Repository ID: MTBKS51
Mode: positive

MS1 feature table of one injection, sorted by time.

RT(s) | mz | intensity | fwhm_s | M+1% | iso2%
1066 | 530.457 | 1.1e2 | 8 | - | -
1066 | 546.494 | 1.1e2 | 8 | - | -
1066 | 660.644 | 1.0e2 | 9 | - | -
1066 | 540.551 | 9.5e1 | 4 | - | -
1066 | 516.443 | 9.3e1 | 6 | - | -
1066 | 599.506 | 8.8e1 | 7 | - | -
1066 | 431.338 | 8.6e1 | 10 | - | -
1066 | 395.342 | 8.2e1 | 3 | - | -
1066 | 626.555 | 8.1e1 | 5 | - | -
1066 | 652.667 | 7.3e1 | 3 | - | -
1066 | 457.354 | 6.3e1 | 6 | - | -
1066 | 469.446 | 6.3e1 | 6 | - | -
1066 | 500.404 | 5.8e1 | 5 | - | -
1066 | 569.583 | 5.5e1 | 7 | - | -
1066 | 611.187 | 3.9e1 | 5 | - | -
1066 | 465.414 | 1.3e2 | 39 | - | -
1066 | 571.477 | 1.2e2 | 11 | - | -
1066 | 545.469 | 1.2e2 | 8 | - | -
1066 | 501.415 | 1.1e2 | 5 | - | -
1066 | 547.490 | 9.3e1 | 5 | - | -
1066 | 397.347 | 8.8e1 | 3 | - | -
1066 | 409.356 | 8.4e1 | 6 | - | -
1066 | 433.353 | 7.7e1 | 23 | - | -
1066 | 511.498 | 7.6e1 | 4 | - | -
1066 | 462.397 | 7.1e1 | 3 | - | -
1066 | 672.654 | 6.7e1 | 4 | - | -
1066 | 596.505 | 6.5e1 | 4 | - | -
1066 | 486.386 | 6.2e1 | 4 | - | -
1066 | 436.383 | 5.3e1 | 4 | - | -
1066 | 790.608 | 5.1e1 | 14 | - | -
1066 | 677.680 | 4.1e1 | 3 | - | -
1066 | 555.570 | 4.0e1 | 6 | - | -
1067 | 475.402 | 1.3e2 | 9 | - | -
1067 | 478.427 | 1.2e2 | 2 | - | -
1067 | 435.370 | 9.7e1 | 9 | - | -
1067 | 433.349 | 8.8e1 | 4 | - | -
1067 | 423.357 | 8.7e1 | 15 | - | -
1067 | 613.521 | 8.1e1 | 3 | - | -
1067 | 476.411 | 7.3e1 | 3 | - | -
1067 | 553.556 | 6.1e1 | 9 | - | -
1067 | 665.682 | 5.7e1 | 4 | - | -
1067 | 523.857 | 5.5e1 | 7 | - | -
1067 | 352.304 | 4.6e1 | 9 | - | -
1067 | 509.472 | 1.1e2 | 12 | - | -
1067 | 421.354 | 1.1e2 | 12 | - | -
1067 | 698.618 | 1.0e2 | 2 | - | -
1067 | 411.361 | 8.1e1 | 6 | - | -
1067 | 744.589 | 6.3e1 | 13 | - | -
1067 | 697.585 | 5.2e1 | 4 | - | -
1067 | 675.515 | 5.1e1 | 5 | - | -
1068 | 685.588 | 7.5e1 | 4 | - | -
1068 | 624.646 | 1.0e2 | 16 | - | -
1068 | 746.576 | 9.5e1 | 18 | - | -
1068 | 504.841 | 9.3e1 | 4 | - | -
1068 | 704.559 | 5.7e1 | 6 | - | -
1069 | 458.835 | 9.6e1 | 2 | - | -
1069 | 708.593 | 8.6e1 | 2 | - | -
1069 | 765.564 | 6.5e1 | 6 | - | -
1069 | 482.830 | 5.1e1 | 6 | - | -
1069 | 587.684 | 9.6e1 | 2 | - | -
1070 | 178.996 | 4.7e1 | 5 | - | -
1071 | 148.939 | 6.8e1 | 3 | - | -
1071 | 199.981 | 1.2e2 | 2 | - | -
1071 | 253.844 | 5.7e1 | 4 | - | -
1072 | 241.887 | 1.3e2 | 6 | - | -
1072 | 158.006 | 1.2e2 | 18 | - | -
1072 | 169.982 | 1.1e2 | 14 | - | -
1072 | 156.973 | 9.9e1 | 11 | - | -
1072 | 112.965 | 5.4e1 | 5 | - | -
1072 | 253.839 | 5.4e1 | 6 | - | -
1072 | 282.908 | 4.1e1 | 6 | - | -
1072 | 328.888 | 9.5e1 | 4 | - | -
1072 | 110.522 | 9.1e1 | 14 | - | -
1072 | 326.883 | 7.3e1 | 3 | - | -
1073 | 130.011 | 9.9e1 | 12 | - | -
1073 | 126.969 | 5.5e1 | 6 | - | -
1073 | 277.866 | 1.3e2 | 9 | - | -
1073 | 139.992 | 6.1e1 | 3 | - | -
1073 | 420.799 | 4.7e1 | 3 | - | -
1073 | 371.801 | 4.5e1 | 4 | - | -
1074 | 275.892 | 1.0e2 | 4 | - | -
1074 | 404.794 | 6.1e1 | 5 | - | -
1074 | 406.792 | 4.6e1 | 6 | - | -
1074 | 307.881 | 4.2e1 | 6 | - | -
1074 | 314.889 | 4.1e1 | 7 | - | -
1074 | 512.829 | 3.8e1 | 2 | - | -
1074 | 183.991 | 8.4e1 | 3 | - | -
1074 | 125.963 | 7.6e1 | 8 | - | -
1074 | 270.892 | 7.1e1 | 8 | - | -
1074 | 139.000 | 5.3e1 | 5 | - | -
1074 | 404.805 | 5.0e1 | 14 | - | -
1074 | 140.959 | 4.8e1 | 3 | - | -
1074 | 187.966 | 4.3e1 | 9 | - | -
1075 | 147.972 | 1.2e2 | 14 | - | -
1075 | 171.995 | 1.1e2 | 7 | - | -
1075 | 256.877 | 9.1e1 | 5 | - | -
1075 | 254.861 | 8.1e1 | 5 | - | -
1075 | 247.948 | 6.0e1 | 3 | - | -
1075 | 102.016 | 4.9e1 | 22 | - | -
1075 | 201.003 | 5.0e1 | 9 | - | -
